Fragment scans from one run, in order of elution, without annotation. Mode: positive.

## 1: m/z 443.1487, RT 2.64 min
100.952 <11> 112.052 <14> 116.073 <12> 133.053 <12> 135.030 <10>
136.059 <17> 137.129 <10> 146.991 <16> 151.038 <15> 152.052 <11>
170.040 <12> 191.071 <12> 213.081 <10> 215.146 <12> 224.116 <18>
226.111 <12> 233.067 <100> 234.068 <30> 235.094 <18> 251.077 <10>
273.028 <10> 318.956 <12> 323.166 <14> 327.238 <10> 332.183 <14>
338.118 <10> 404.940 <12> 406.213 <11>

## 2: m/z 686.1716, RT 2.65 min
152.061 <9> 165.018 <11> 233.065 <9> 243.141 <10> 352.998 <11>
369.228 <11> 374.206 <11> 382.830 <9> 392.879 <11> 408.034 <13>
415.443 <13> 425.904 <12> 429.077 <10> 459.067 <9> 461.133 <9>
462.082 <10> 462.483 <10> 474.102 <16> 476.097 <100> 476.149 <18>
477.095 <31> 478.087 <18> 479.844 <9> 490.167 <9> 531.509 <11>
546.298 <9> 575.316 <10> 641.703 <11>

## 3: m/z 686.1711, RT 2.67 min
110.033 <13> 112.046 <15> 197.130 <8> 203.103 <12> 244.106 <11>
312.053 <10> 396.928 <13> 401.352 <13> 426.992 <9> 461.072 <28>
462.082 <18> 475.547 <9> 476.095 <100> 477.097 <34> 478.094 <41>
479.097 <11> 489.243 <9> 492.656 <11> 510.116 <11> 525.126 <9>
600.180 <14> 605.691 <9> 619.080 <8> 620.322 <12> 624.701 <11>
630.079 <8> 632.031 <11> 671.317 <8>

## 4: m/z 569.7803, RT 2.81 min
109.918 <17> 155.083 <23> 173.084 <17> 199.143 <16> 226.096 <15>
237.140 <19> 286.134 <26> 298.211 <16> 307.098 <15> 356.742 <19>
362.006 <22> 364.067 <19> 369.782 <16> 390.680 <16> 411.680 <20>
417.431 <17> 428.126 <15> 428.194 <50> 428.700 <18> 429.209 <15>
456.206 <21> 470.244 <15> 483.229 <16> 513.231 <24> 513.738 <32>
514.245 <18> 567.229 <17> 569.776 <100>

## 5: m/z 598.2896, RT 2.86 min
127.087 <25> 143.112 <13> 145.133 <13> 171.077 <13> 189.085 <13>
207.097 <17> 215.149 <14> 259.046 <15> 269.137 <14> 321.243 <13>
383.651 <13> 384.239 <13> 388.204 <13> 412.220 <19> 413.252 <15>
428.201 <45> 428.705 <23> 429.435 <14> 430.189 <20> 430.232 <15>
462.897 <14> 468.250 <13> 472.236 <23> 513.237 <89> 513.309 <17>
513.737 <100> 514.240 <21> 515.249 <14>

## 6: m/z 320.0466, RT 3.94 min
91.053 <7> 118.062 <7> 125.016 <6> 136.072 <6> 160.117 <6>
163.986 <8> 167.062 <6> 179.058 <8> 193.078 <45> 194.078 <11>
209.067 <11> 210.083 <8> 210.908 <8> 216.876 <6> 227.054 <6>
243.057 <7> 260.021 <27> 262.033 <6> 273.027 <8> 274.041 <100>
275.047 <12> 275.085 <6> 276.063 <6> 287.011 <7> 292.010 <7>
303.055 <13> 306.029 <17> 317.216 <8>

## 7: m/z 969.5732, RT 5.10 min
187.094 <12> 265.983 <11> 386.811 <11> 412.286 <18> 432.857 <11>
488.298 <33> 488.368 <13> 489.283 <16> 489.312 <16> 490.320 <17>
504.267 <100> 504.355 <13> 505.211 <10> 505.268 <29> 506.269 <26>
510.290 <23> 522.228 <9> 522.279 <12> 522.401 <11> 566.272 <11>
594.685 <9> 625.213 <11> 697.200 <9> 737.422 <9> 825.095 <11>
864.068 <9> 922.037 <12> 969.571 <28>

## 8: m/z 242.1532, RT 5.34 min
79.984 <4> 105.030 <3> 105.063 <3> 117.064 <3> 130.063 <4>
137.133 <3> 145.046 <4> 154.063 <5> 156.079 <5> 159.066 <33>
160.968 <3> 167.069 <5> 168.079 <19> 169.086 <11> 170.062 <5>
170.090 <4> 171.063 <3> 172.074 <34> 173.080 <3> 183.066 <14>
184.075 <100> 184.859 <3> 185.080 <32> 186.087 <9> 187.090 <4>
193.075 <7> 198.091 <7> 242.152 <14>

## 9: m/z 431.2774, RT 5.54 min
86.092 <11> 99.039 <13> 137.092 <11> 158.058 <12> 169.018 <12>
171.097 <12> 209.081 <12> 226.162 <9> 228.978 <13> 237.006 <9>
260.166 <45> 261.169 <15> 264.028 <10> 266.019 <10> 266.148 <12>
268.065 <9> 276.197 <15> 288.218 <11> 291.131 <12> 297.113 <14>
335.201 <11> 337.162 <15> 341.192 <10> 342.769 <14> 347.874 <10>
349.113 <12> 388.267 <13> 431.280 <100>

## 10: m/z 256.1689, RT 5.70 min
93.061 <18> 117.959 <12> 123.074 <15> 129.134 <14> 132.083 <14>
139.056 <13> 147.116 <15> 159.067 <100> 168.077 <17> 170.058 <16>
172.074 <61> 181.075 <14> 184.075 <37> 185.081 <16> 185.101 <12>
186.111 <17> 191.060 <12> 191.140 <16> 192.062 <23> 197.072 <12>
198.090 <43> 199.098 <26> 200.097 <14> 209.071 <27> 210.074 <43>
211.081 <15> 212.093 <12> 243.055 <13>

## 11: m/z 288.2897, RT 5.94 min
88.071 <12> 95.085 <11> 106.084 <22> 109.101 <10> 119.085 <10>
120.039 <11> 130.062 <10> 133.102 <10> 137.131 <10> 143.072 <10>
144.057 <11> 156.083 <13> 158.054 <17> 159.067 <20> 161.978 <9>
163.099 <11> 167.019 <10> 172.073 <11> 175.060 <20> 176.070 <11>
186.086 <10> 203.109 <9> 211.087 <11> 214.095 <10> 244.255 <13>
270.279 <27> 286.185 <10> 288.288 <100>

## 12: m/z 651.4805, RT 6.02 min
46.072 <5> 220.910 <5> 234.984 <5> 241.140 <5> 252.105 <4>
261.062 <7> 269.730 <6> 288.163 <5> 296.897 <4> 311.155 <4>
319.225 <14> 337.059 <5> 337.233 <100> 338.238 <25> 338.305 <4>
339.244 <6> 344.892 <6> 353.207 <5> 363.187 <4> 369.965 <6>
372.255 <6> 379.252 <5> 383.183 <5> 391.163 <4> 424.273 <5>
591.273 <4> 592.264 <5> 613.317 <4>

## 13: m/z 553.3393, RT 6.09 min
89.053 <11> 113.046 <10> 135.076 <12> 164.926 <9> 214.025 <11>
223.943 <10> 229.080 <12> 236.135 <10> 270.185 <46> 271.187 <13>
272.217 <11> 279.185 <11> 279.211 <9> 283.168 <10> 286.179 <100>
287.188 <16> 290.155 <12> 293.183 <10> 299.011 <9> 308.175 <10>
325.188 <11> 332.854 <10> 336.027 <11> 375.141 <10> 387.070 <11>
418.972 <9> 453.198 <9> 512.913 <11>

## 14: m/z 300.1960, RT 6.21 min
108.088 <13> 130.062 <26> 131.064 <14> 132.076 <19> 143.072 <15>
144.043 <30> 146.057 <20> 158.058 <58> 159.067 <40> 162.053 <18>
172.075 <46> 173.079 <16> 175.061 <28> 176.070 <18> 183.064 <20>
184.076 <33> 186.056 <19> 186.092 <15> 196.073 <18> 197.080 <23>
198.090 <52> 207.945 <15> 212.106 <45> 214.081 <19> 216.103 <17>
268.171 <23> 282.187 <18> 300.195 <100>

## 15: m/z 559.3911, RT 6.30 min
107.080 <4> 109.099 <4> 151.131 <4> 160.963 <4> 162.031 <4>
164.931 <5> 170.046 <5> 225.117 <4> 237.183 <5> 256.871 <5>
270.183 <20> 271.188 <5> 272.201 <58> 273.202 <11> 274.209 <4>
278.889 <4> 288.086 <4> 288.196 <100> 289.203 <12> 290.200 <14>
295.208 <4> 297.141 <4> 307.185 <4> 318.161 <4> 319.183 <7>
343.141 <4> 371.121 <5> 522.769 <5>

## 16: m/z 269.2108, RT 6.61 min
91.051 <11> 120.039 <12> 125.064 <11> 130.064 <12> 133.967 <12>
142.063 <11> 144.086 <11> 150.889 <13> 155.071 <11> 157.080 <11>
158.071 <11> 159.067 <55> 168.079 <23> 172.075 <44> 173.086 <11>
174.053 <11> 183.889 <12> 184.075 <100> 184.112 <16> 185.083 <33>
186.055 <40> 186.088 <30> 193.110 <11> 198.087 <12> 210.094 <20>
220.916 <14> 223.043 <13> 229.149 <14>

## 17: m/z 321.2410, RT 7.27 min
109.068 <9> 111.041 <7> 145.050 <7> 146.897 <7> 158.057 <8>
159.068 <30> 160.074 <32> 162.054 <9> 168.080 <18> 171.064 <7>
172.075 <34> 173.083 <11> 182.099 <11> 183.069 <25> 184.075 <77>
185.083 <44> 186.089 <32> 196.074 <12> 196.105 <8> 197.085 <11>
198.091 <100> 199.097 <17> 210.090 <26> 211.100 <8> 221.165 <8>
224.069 <7> 224.106 <15> 225.116 <10>

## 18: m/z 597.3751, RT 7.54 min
90.058 <11> 201.997 <12> 204.127 <13> 204.840 <11> 223.096 <10>
224.024 <10> 227.055 <11> 287.188 <10> 289.185 <10> 295.081 <10>
301.140 <47> 302.145 <19> 317.212 <16> 318.209 <10> 319.155 <22>
319.225 <100> 320.227 <42> 321.195 <12> 321.237 <20> 322.248 <11>
325.271 <10> 337.165 <10> 363.240 <11> 383.285 <10> 415.257 <10>
565.281 <10> 595.378 <23> 597.380 <16>

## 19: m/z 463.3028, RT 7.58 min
112.035 <13> 144.141 <12> 145.095 <12> 184.075 <13> 199.013 <11>
201.141 <17> 213.121 <14> 213.935 <13> 237.079 <15> 237.113 <12>
245.125 <16> 249.178 <12> 259.151 <14> 261.110 <14> 270.245 <13>
271.142 <12> 285.054 <11> 299.932 <11> 306.175 <13> 333.191 <13>
345.157 <12> 355.212 <14> 418.300 <16> 451.215 <13> 456.882 <12>
461.111 <11> 461.333 <12> 463.301 <100>

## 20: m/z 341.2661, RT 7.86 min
88.075 <18> 95.080 <38> 130.060 <23> 144.043 <17> 147.065 <19>
158.098 <18> 159.067 <100> 162.053 <87> 163.152 <24> 172.075 <30>
173.084 <17> 175.070 <28> 176.073 <23> 184.083 <21> 186.091 <20>
188.069 <19> 207.183 <17> 211.066 <24> 212.110 <19> 241.235 <19>
256.161 <18> 261.254 <18> 263.247 <19> 268.175 <20> 270.181 <18>
277.255 <18> 284.038 <18> 341.266 <57>

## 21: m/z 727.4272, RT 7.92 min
132.101 <13> 141.968 <12> 315.106 <19> 321.246 <12> 322.249 <11>
334.114 <13> 347.251 <14> 350.260 <21> 361.206 <12> 363.254 <14>
373.269 <11> 377.131 <11> 399.225 <11> 403.268 <14> 413.234 <12>
421.221 <12> 428.452 <13> 430.186 <11> 435.305 <29> 441.273 <16>
452.310 <12> 503.259 <11> 534.125 <11> 542.488 <30> 553.318 <11>
630.419 <11> 666.494 <14> 727.423 <100>

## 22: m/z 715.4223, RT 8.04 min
135.120 <13> 142.982 <14> 171.136 <31> 199.172 <14> 216.136 <14>
255.240 <16> 286.890 <13> 315.107 <21> 321.236 <15> 347.252 <22>
349.239 <22> 350.265 <24> 355.289 <21> 359.280 <31> 388.255 <22>
391.287 <21> 392.315 <44> 393.314 <30> 406.301 <18> 421.251 <14>
423.307 <21> 445.173 <16> 507.301 <18> 517.268 <22> 531.273 <18>
570.379 <21> 658.320 <14> 715.420 <100>

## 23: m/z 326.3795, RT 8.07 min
97.094 <15> 105.065 <25> 110.104 <17> 111.076 <13> 121.097 <15>
128.052 <13> 137.138 <15> 142.153 <12> 148.019 <13> 159.002 <17>
159.070 <12> 165.115 <12> 168.076 <16> 170.989 <14> 171.110 <12>
172.073 <12> 175.058 <21> 186.221 <32> 187.941 <13> 189.164 <13>
199.083 <12> 200.066 <15> 207.177 <14> 265.260 <12> 288.221 <13>
297.028 <14> 303.188 <12> 326.377 <100>

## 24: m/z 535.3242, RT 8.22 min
107.049 <13> 111.040 <16> 125.100 <16> 135.114 <21> 140.045 <14>
157.122 <13> 163.147 <53> 164.151 <16> 164.931 <14> 175.111 <14>
181.157 <15> 183.057 <15> 199.171 <20> 205.159 <14> 217.037 <12>
224.137 <13> 231.094 <14> 270.331 <15> 302.147 <13> 352.225 <14>
367.031 <13> 367.195 <12> 367.229 <12> 374.222 <18> 396.037 <13>
410.261 <13> 413.226 <14> 535.325 <100>

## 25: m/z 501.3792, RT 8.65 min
97.042 <12> 99.079 <17> 135.040 <12> 138.062 <12> 139.073 <17>
150.021 <12> 161.006 <10> 164.006 <11> 164.945 <13> 171.035 <15>
173.126 <13> 188.077 <12> 221.118 <13> 227.144 <12> 239.236 <17>
265.151 <11> 286.311 <14> 300.068 <13> 301.174 <11> 328.218 <12>
345.196 <13> 365.108 <11> 420.320 <12> 435.215 <13> 439.817 <12>
476.329 <12> 499.320 <12> 501.380 <100>

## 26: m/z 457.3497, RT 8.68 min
94.074 <11> 109.101 <9> 111.110 <11> 125.071 <9> 133.102 <11>
149.141 <8> 151.094 <9> 169.026 <8> 195.067 <10> 197.055 <8>
225.962 <9> 226.252 <8> 246.132 <13> 256.070 <10> 260.128 <10>
262.770 <10> 273.176 <9> 303.226 <8> 327.138 <9> 337.297 <10>
372.768 <13> 411.321 <9> 413.299 <16> 441.310 <10> 454.516 <8>
455.499 <11> 455.529 <8> 457.352 <100>

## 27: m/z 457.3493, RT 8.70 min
97.063 <11> 100.075 <11> 135.123 <15> 137.096 <12> 139.072 <17>
142.941 <10> 173.128 <13> 187.108 <11> 189.089 <13> 192.997 <12>
211.202 <10> 217.954 <16> 264.070 <12> 271.238 <14> 273.255 <10>
284.266 <11> 345.217 <10> 387.852 <15> 413.286 <14> 419.350 <12>
437.489 <10> 438.309 <15> 441.297 <10> 454.286 <14> 454.329 <17>
454.490 <11> 455.355 <10> 457.348 <100>

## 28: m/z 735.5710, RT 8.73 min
158.959 <5> 184.072 <100> 185.075 <7> 227.198 <6> 312.869 <4>
343.292 <5> 346.285 <4> 349.150 <8> 349.265 <6> 365.236 <5>
375.286 <4> 376.297 <4> 378.301 <4> 378.344 <5> 379.279 <33>
379.361 <6> 380.008 <4> 380.284 <18> 381.280 <8> 383.285 <5>
409.292 <14> 410.334 <6> 433.292 <5> 435.172 <4> 435.297 <6>
441.151 <5> 567.064 <4> 615.500 <4>

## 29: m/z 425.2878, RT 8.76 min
108.084 <12> 124.080 <18> 151.121 <11> 167.014 <12> 167.080 <14>
170.991 <12> 173.147 <12> 174.986 <12> 190.086 <12> 205.128 <12>
211.104 <11> 211.153 <15> 211.798 <13> 235.134 <10> 247.231 <16>
277.252 <10> 281.252 <11> 299.197 <16> 301.142 <12> 306.232 <11>
312.307 <16> 324.327 <67> 326.297 <10> 362.276 <18> 377.313 <12>
399.102 <11> 423.149 <13> 425.289 <100>

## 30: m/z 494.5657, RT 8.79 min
85.100 <6> 95.084 <7> 123.109 <6> 139.070 <6> 149.090 <7>
159.115 <8> 165.046 <6> 192.070 <5> 203.072 <6> 233.093 <6>
239.171 <8> 252.235 <6> 259.254 <6> 260.162 <6> 270.319 <7>
277.262 <7> 281.108 <6> 328.942 <6> 360.035 <7> 361.322 <7>
366.807 <5> 374.272 <6> 380.256 <5> 401.316 <6> 438.271 <6>
443.811 <6> 492.449 <6> 494.565 <100>

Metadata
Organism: Pseudomonas aeruginosa
Mass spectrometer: maXis
Treatment: bicarbonate
Strain: PAO1
Dataset: Bicarbonate and Pseudomonas 3D
Keywords: 3D Microbial culture
MassIVE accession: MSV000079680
